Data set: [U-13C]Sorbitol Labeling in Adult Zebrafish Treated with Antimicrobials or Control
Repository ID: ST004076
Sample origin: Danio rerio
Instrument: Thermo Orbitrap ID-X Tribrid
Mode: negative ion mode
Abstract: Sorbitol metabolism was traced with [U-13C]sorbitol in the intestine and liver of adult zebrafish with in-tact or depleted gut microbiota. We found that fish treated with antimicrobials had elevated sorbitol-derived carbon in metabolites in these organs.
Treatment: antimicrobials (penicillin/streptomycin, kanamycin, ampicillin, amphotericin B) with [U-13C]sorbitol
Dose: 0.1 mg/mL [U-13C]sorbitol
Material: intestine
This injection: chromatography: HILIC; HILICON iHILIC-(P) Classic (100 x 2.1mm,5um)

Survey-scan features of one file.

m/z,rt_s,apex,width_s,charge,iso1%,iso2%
209.030,589,6.4e3,16,-,-,-
143.021,589,3.9e3,62,-,-,-
127.897,590,1.0e4,45,-,-,-
256.236,590,3.9e3,43,-,-,-
114.936,590,3.5e4,22,-,-,-
191.020,590,2.6e4,16,-,-,-
152.002,590,6.5e3,7,-,-,-
82.041,590,3.9e3,34,-,-,-
143.035,591,6.2e3,71,-,-,-
286.060,591,4.2e3,10,-,-,-
306.063,591,4.4e3,11,-,-,-
328.059,593,4.5e4,8,-,-,-
613.160,593,8.7e3,5,1,27,-
76.519,593,3.8e3,8,-,-,-
324.094,594,2.2e4,7,1,9,-
78.959,594,1.6e4,2,-,-,-
272.089,594,6.0e3,8,1,11,-
180.030,594,5.7e3,80,-,-,-
128.035,594,4.3e4,2,-,-,-
76.520,594,4.1e3,8,-,-,-
123.902,595,1.3e5,7,-,-,-
305.018,595,4.3e3,9,-,-,-
309.077,595,4.2e3,5,-,-,-
120.039,596,6.2e3,4,-,-,-
489.143,597,1.1e4,7,1,21,-
308.083,597,7.3e3,2,1,19,-
146.026,597,3.5e3,5,-,-,-
78.959,598,7.4e4,4,-,-,-
169.046,599,1.2e4,8,1,18,-
425.146,599,6.9e3,7,-,-,-
162.984,599,4.5e3,7,-,-,-
122.985,599,4.2e3,9,-,-,-
146.048,599,1.0e5,4,1,5,-
78.959,600,7.3e4,5,-,-,-
329.113,600,4.6e4,7,-,-,-
147.043,600,7.7e3,11,-,-,-
662.103,601,9.3e3,9,1,30,-
476.165,602,5.6e3,7,1,22,-
228.051,602,8.1e3,8,-,-,-
244.086,602,4.0e3,10,-,-,-
330.115,602,3.8e3,7,-,-,-
103.059,602,3.5e3,9,-,-,-
242.073,603,5.9e3,4,1,22,-
143.036,603,3.6e3,10,-,-,-
78.959,603,5.1e4,4,-,-,-
146.050,604,5.8e4,4,-,-,-
146.049,604,5.1e4,8,-,-,-
154.027,604,8.0e3,8,-,-,-
315.081,605,1.3e4,11,1,12,-
228.049,605,1.2e4,13,-,-,-
293.099,605,4.3e3,11,-,-,-
78.959,605,3.9e4,2,-,-,-
168.028,607,1.3e4,15,-,-,-
87.009,607,8.4e3,4,-,-,-
103.041,607,8.3e3,3,-,-,-
89.025,608,1.4e5,7,-,-,-
146.050,608,3.0e4,2,-,-,-
268.075,608,1.3e4,10,1,22,-
177.040,609,4.7e3,15,-,-,-
181.038,609,4.2e4,6,1,4,-
231.023,609,5.4e3,7,-,-,-
116.935,609,4.6e3,8,-,-,-
125.900,610,5.0e4,11,-,-,-
87.009,611,1.2e4,22,-,-,-
121.031,611,4.7e3,10,-,-,-
182.989,612,7.9e4,9,-,-,-
73.030,612,2.8e4,8,-,-,-
98.025,613,4.2e4,10,1,2,-
161.046,613,2.9e4,10,-,-,-
120.038,613,1.5e4,8,-,-,-
123.902,614,1.1e5,16,-,-,-
101.024,614,2.0e4,27,-,-,-
78.959,614,7.0e3,7,-,-,-
185.056,614,5.7e3,7,-,-,-
203.067,614,5.5e3,7,-,-,-
123.902,615,1.0e5,4,-,-,-
112.052,617,7.1e3,3,-,-,-
114.019,617,4.5e3,10,-,-,-
87.003,617,3.9e3,19,-,-,-
214.033,618,6.4e3,9,-,-,-
116.072,618,1.4e4,17,-,-,-
217.009,618,5.7e3,8,-,-,-
88.040,619,7.9e4,10,-,-,-
115.004,619,1.1e4,6,-,-,-
217.008,619,9.7e3,8,-,-,-
213.017,619,8.0e3,9,1,7,-
236.015,620,6.0e3,10,-,-,-
287.049,620,5.5e3,7,-,-,-
134.866,620,5.2e3,40,-,-,-
160.062,620,5.1e4,7,-,-,-
154.012,620,4.6e3,7,-,-,-
334.126,621,1.3e4,9,-,-,-
99.020,621,4.7e3,32,-,-,-
87.009,621,3.8e3,3,-,-,-
134.894,621,4.4e3,11,-,-,-
78.959,622,5.0e3,8,-,-,-
141.013,622,4.6e3,8,-,-,-
132.868,623,7.9e3,51,-,-,-
112.999,623,7.2e3,46,-,-,-
116.934,624,9.2e3,37,-,-,-
143.107,624,3.6e3,50,-,-,-
106.041,624,3.6e3,7,-,-,-
156.991,625,2.8e4,33,-,-,-
201.025,625,8.0e3,49,-,-,-
111.020,625,5.5e3,27,-,-,-
162.041,626,1.5e4,7,-,-,-
144.030,626,5.4e3,8,-,-,-
101.061,626,5.4e3,49,-,-,-
182.989,626,9.4e4,13,-,-,-
130.087,626,3.0e4,45,1,5,-
273.038,626,9.5e3,7,1,12,-
124.007,626,9.3e3,2,-,-,-
124.040,626,4.3e3,42,-,-,-
664.118,626,3.6e3,7,1,31,-
217.003,627,3.4e4,42,1,5,-
141.019,627,2.6e4,19,-,-,-
112.052,627,1.2e4,34,-,-,-
68.996,627,3.9e4,43,-,-,-
114.936,627,3.3e4,11,-,-,-
145.050,627,1.6e4,15,-,-,-
563.183,627,5.8e3,10,1,20,-
233.077,627,3.7e3,7,-,-,-
115.040,628,6.0e3,37,-,-,-
134.865,628,4.2e3,33,-,-,-
125.900,629,4.0e4,6,-,-,-
215.067,629,4.1e3,7,-,-,-
155.002,629,1.3e5,52,1,1,-
167.997,629,9.3e3,8,-,-,-
83.025,630,1.6e4,43,-,-,-
127.015,630,5.0e3,48,-,-,-
127.001,630,3.8e3,19,-,-,-
88.004,630,4.4e3,37,-,-,-
142.020,631,5.4e4,48,-,-,-
293.176,631,9.6e3,49,-,-,-
78.959,631,4.7e3,8,-,-,-
121.039,631,3.6e3,15,-,-,-
202.079,632,6.9e3,44,-,-,-
181.009,632,4.3e3,16,-,-,-
103.040,632,3.0e4,40,-,-,-
99.006,632,2.6e4,16,-,-,-
116.072,632,1.5e4,26,-,-,-
75.009,632,7.6e3,47,-,-,-
82.041,632,3.8e3,36,-,-,-
94.981,633,6.0e4,27,-,-,-
151.043,633,4.1e3,46,-,-,-
174.957,634,1.4e5,43,1,0,-
223.020,634,7.0e3,20,-,-,-
232.130,634,5.2e3,7,-,-,-
162.982,634,3.3e4,48,-,-,-
156.946,634,8.0e3,60,-,-,-
143.991,634,6.4e3,8,-,-,-
243.009,635,6.2e3,44,-,-,-
129.056,635,6.1e3,46,-,-,-
146.025,635,5.8e3,40,-,-,-
204.970,635,3.9e3,12,-,-,-
87.009,635,3.6e3,4,-,-,-
269.089,635,3.6e3,7,-,-,-
182.989,636,8.9e4,19,-,-,-
143.021,636,6.5e3,47,-,-,-
270.101,636,5.2e3,48,-,-,-
149.944,636,4.1e3,48,-,-,-
141.013,637,6.4e3,4,-,-,-
76.970,637,4.2e3,7,-,-,-
171.001,637,3.7e3,2,-,-,-
125.900,638,4.8e4,10,1,1,-
141.020,639,1.8e4,51,-,-,-
96.970,639,1.4e4,20,-,-,-
141.022,639,6.0e3,13,-,-,-
335.012,639,4.3e3,12,-,-,-
253.009,640,2.4e4,9,1,6,-
147.946,640,9.6e3,36,-,-,-
199.969,640,7.5e3,8,-,-,-
365.002,640,6.7e3,8,-,-,-
125.900,640,3.0e4,3,-,-,-
343.020,640,1.7e4,5,1,4,-
78.959,641,1.3e5,5,-,-,-
234.002,641,7.4e3,5,-,-,-
248.975,641,3.8e3,5,-,-,-
141.020,642,2.5e4,35,-,-,-
78.959,643,1.2e5,2,-,-,-
147.946,643,8.6e3,22,-,-,-
167.035,643,3.9e3,10,-,-,-
78.959,644,1.3e5,5,-,-,-
173.010,644,1.1e4,7,-,-,-
73.030,644,1.1e5,5,-,-,-
120.038,644,1.5e4,8,-,-,-
125.900,645,3.6e4,5,-,-,-
119.038,645,1.2e4,11,-,-,-
188.056,645,4.4e3,7,1,18,-
112.052,646,1.1e4,14,-,-,-
99.008,647,1.2e4,4,-,-,-
253.050,647,1.4e4,8,1,8,-
89.025,648,1.3e5,15,-,-,-
114.936,648,2.3e4,10,-,-,-
201.027,648,3.6e3,6,-,-,-
174.957,649,1.2e5,3,1,1,-
300.049,649,1.9e4,9,1,10,-
83.025,649,4.5e3,4,-,-,-
88.041,649,7.0e3,5,-,-,-
211.033,649,3.7e3,7,-,-,-
125.900,650,3.1e4,4,-,-,-
99.009,650,2.8e4,8,1,3,-
172.044,650,4.0e3,6,-,-,-
171.041,650,1.2e5,6,1,1,-
189.052,651,1.9e4,7,1,6,-
547.122,651,6.0e3,8,1,19,-
121.031,652,4.5e3,11,-,-,-
201.997,652,7.8e3,5,-,-,-
141.014,653,5.1e3,2,-,-,-
125.900,654,3.2e4,4,-,-,-
99.009,655,2.5e4,4,-,-,-
140.009,655,8.2e3,4,-,-,-
140.006,656,4.0e3,4,-,-,-
281.032,657,6.6e4,5,1,2,-
142.016,657,1.1e4,7,-,-,-
99.009,657,6.7e3,4,-,-,-
142.020,658,3.1e4,7,-,-,-
303.013,658,8.0e3,7,-,-,-
116.072,658,5.1e3,5,-,-,-
217.989,658,4.9e3,8,-,-,-
73.030,658,1.0e5,4,-,-,-
87.045,658,5.3e3,6,-,-,-
113.000,658,3.9e3,6,-,-,-
222.015,659,3.2e4,8,-,-,-
141.020,659,1.3e4,14,-,-,-
141.010,659,4.2e3,4,-,-,-
89.025,659,1.2e5,4,-,-,-
229.012,659,4.5e4,7,1,4,1
245.125,659,5.7e3,7,-,-,-
88.041,659,4.6e3,8,-,-,-
118.993,659,4.2e3,6,-,-,-
131.035,660,1.1e5,6,1,2,-
168.991,661,2.9e4,6,-,-,-
194.948,661,8.0e3,4,-,-,-
120.039,661,5.5e3,8,-,-,-
245.128,661,3.7e3,10,-,-,-
237.989,662,5.2e4,5,-,-,-
68.996,662,1.0e4,3,-,-,-
259.971,662,4.7e3,5,-,-,-
140.918,662,8.6e3,7,-,-,-
176.936,663,9.2e4,2,-,-,-
101.025,663,5.3e3,2,-,-,-
103.041,664,6.7e3,7,-,-,-
73.030,664,4.1e3,7,-,-,-
112.988,665,4.0e3,8,-,-,-
217.119,665,3.7e3,13,-,-,-
348.044,666,5.7e3,11,-,-,-
198.920,666,3.5e3,9,-,-,-
178.973,667,8.9e4,14,1,1,-
174.947,667,1.4e4,17,-,-,-
123.903,667,1.0e4,3,-,-,-
445.018,667,9.2e3,8,-,-,-
272.934,667,5.2e3,11,-,-,-
80.963,667,4.3e3,9,-,-,-
398.027,668,3.8e3,10,-,-,-
300.050,668,3.1e4,13,-,-,-
390.901,668,1.7e4,8,-,-,-
198.918,668,6.1e3,10,-,-,-
347.041,669,1.1e5,10,-,-,-
155.003,669,1.3e4,2,-,-,-
314.906,669,1.2e4,13,-,-,-
216.930,669,1.0e4,11,-,-,-
412.883,670,6.1e3,15,-,-,-
194.953,670,5.7e3,8,-,-,-
96.952,670,4.4e3,6,-,-,-
96.965,670,4.3e3,4,-,-,-
96.940,670,3.8e3,6,-,-,-
96.966,670,5.4e3,4,-,-,-
216.928,671,1.6e4,13,-,-,-
96.974,671,9.2e3,8,-,-,-
174.949,672,7.6e3,14,-,-,-
83.026,672,4.2e3,5,-,-,-
142.021,673,1.3e4,4,-,-,-
68.996,674,1.6e4,5,-,-,-
157.125,674,4.6e3,7,-,-,-
98.974,675,6.8e3,7,-,-,-
96.974,675,6.5e3,5,-,-,-
125.899,675,5.2e3,9,-,-,-
101.025,675,4.7e3,11,-,-,-
219.062,675,4.2e3,9,-,-,-
283.266,675,4.1e3,5,-,-,-
201.052,676,9.3e3,7,1,12,-
159.965,676,6.5e3,13,-,-,-
336.888,676,3.9e3,10,-,-,-
141.020,676,1.8e4,10,-,-,-
201.053,676,5.6e3,8,1,20,-
83.026,677,4.9e3,4,-,-,-
112.052,677,4.5e3,13,-,-,-
120.038,678,1.3e4,5,-,-,-
141.013,678,5.0e3,3,-,-,-
89.025,679,1.3e5,5,1,2,-
134.047,679,3.6e3,10,-,-,-
161.045,679,4.4e3,23,-,-,-
166.014,679,3.6e3,11,-,-,-
94.981,680,3.6e4,4,-,-,-
228.062,680,3.9e3,7,-,-,-
260.975,681,4.3e3,16,-,-,-
246.073,682,4.5e3,8,-,-,-
99.020,682,4.3e3,17,-,-,-
125.900,682,3.9e4,11,-,-,-
82.041,682,4.1e3,13,-,-,-
88.041,683,5.8e3,3,-,-,-
141.013,683,5.3e3,5,-,-,-
120.038,683,1.6e4,8,-,-,-
140.012,683,8.5e3,8,-,-,-
76.970,683,4.6e3,17,-,-,-
224.023,684,5.2e3,9,-,-,-
73.030,685,3.1e4,12,-,-,-
142.020,686,4.9e4,16,-,-,-
141.019,686,2.0e4,11,-,-,-
106.041,686,3.5e3,8,-,-,-
229.012,687,9.3e4,11,1,2,-
155.002,688,1.2e5,2,1,1,2
94.981,688,5.5e4,28,-,-,-
125.900,688,3.5e4,2,-,-,-
75.009,688,8.0e3,49,-,-,-
146.966,688,7.2e4,11,-,-,-
143.991,688,4.8e3,13,-,-,-
114.936,689,3.2e4,16,-,-,-
115.040,689,5.9e3,18,-,-,-
116.934,690,8.5e3,34,-,-,-
255.075,690,5.7e3,6,-,-,-
121.031,690,4.3e3,10,-,-,-
141.020,691,2.7e4,11,-,-,-
125.900,691,3.8e4,4,-,-,-
141.020,691,1.7e4,14,-,-,-
558.065,692,1.5e4,7,-,-,-
129.019,694,1.8e4,7,1,6,-
89.025,695,1.4e5,8,-,-,-
322.045,695,1.7e4,11,1,13,-
118.993,696,7.2e3,5,-,-,-
141.021,697,1.2e4,2,-,-,-
314.013,697,4.6e3,11,-,-,-
232.011,697,6.2e4,7,-,-,-
125.900,697,3.8e4,9,-,-,-
120.981,697,1.6e4,7,-,-,-
421.064,697,1.5e4,7,-,-,-
221.060,697,1.2e4,11,1,10,6
443.046,697,5.0e3,6,-,-,-
211.025,697,4.1e3,8,-,-,-
134.866,697,4.0e3,40,-,-,-
308.005,697,3.9e3,8,-,-,-
192.018,698,1.2e5,7,1,2,-
229.013,698,5.2e3,6,-,-,-
141.014,699,9.4e3,2,-,-,-
157.123,701,1.3e4,51,-,-,-
156.946,702,1.3e4,33,-,-,-
96.971,702,5.9e3,10,-,-,-
303.035,703,3.8e4,5,2,19,-
255.233,703,2.6e4,28,1,8,-
445.053,703,2.5e4,7,1,11,3
117.019,703,2.2e4,9,-,-,-
67.342,703,1.6e4,6,-,-,-
67.342,703,1.1e4,4,-,-,-
143.035,703,6.5e3,48,-,-,-
116.072,703,1.3e4,37,-,-,-
628.056,704,2.2e4,8,1,26,5
241.011,704,7.8e3,7,-,-,-
248.973,704,6.9e3,48,-,-,-
111.020,704,5.9e3,17,-,-,-
270.101,704,5.7e3,48,-,-,-
306.076,704,3.7e3,34,-,-,-
120.038,705,2.1e4,5,-,-,-
293.176,705,1.4e4,28,-,-,-
283.264,705,8.3e3,28,-,-,-
606.098,705,5.3e3,5,-,-,-
606.103,705,4.6e3,5,-,-,-
146.024,705,4.4e3,48,-,-,-
233.154,705,3.6e3,11,-,-,-
155.002,706,1.2e5,22,1,1,-
132.868,706,6.9e3,32,-,-,-
203.103,707,7.4e3,8,1,11,-
256.236,707,4.2e3,46,-,-,-
116.935,708,6.1e3,7,-,-,-
203.105,708,5.1e3,5,-,-,-
78.959,708,9.8e4,9,-,-,-
125.900,708,4.2e4,10,-,-,-
202.079,708,7.4e3,46,-,-,-
94.981,709,5.1e4,2,-,-,-
141.020,710,2.6e4,16,-,-,-
94.981,711,5.0e4,5,-,-,-
259.023,712,9.3e4,7,1,5,1
180.030,712,5.8e3,47,-,-,-
448.004,713,1.1e4,9,1,12,-
265.042,713,6.2e3,9,-,-,-
116.035,714,3.6e3,25,-,-,-
83.025,714,1.7e4,25,-,-,-
156.946,714,1.3e4,5,-,-,-
118.993,714,1.0e4,25,-,-,-
182.989,715,1.0e5,50,-,-,-
125.900,715,4.2e4,11,-,-,-
123.902,715,1.1e5,16,-,-,-
68.996,715,4.0e4,49,-,-,-
121.031,715,4.7e3,20,-,-,-
162.982,716,3.5e4,49,-,-,-
103.040,716,3.1e4,48,1,3,4
174.992,716,4.8e3,28,-,-,-
151.043,716,4.2e3,14,-,-,-
155.002,717,1.2e5,16,-,-,-
116.928,717,4.0e3,12,-,-,-
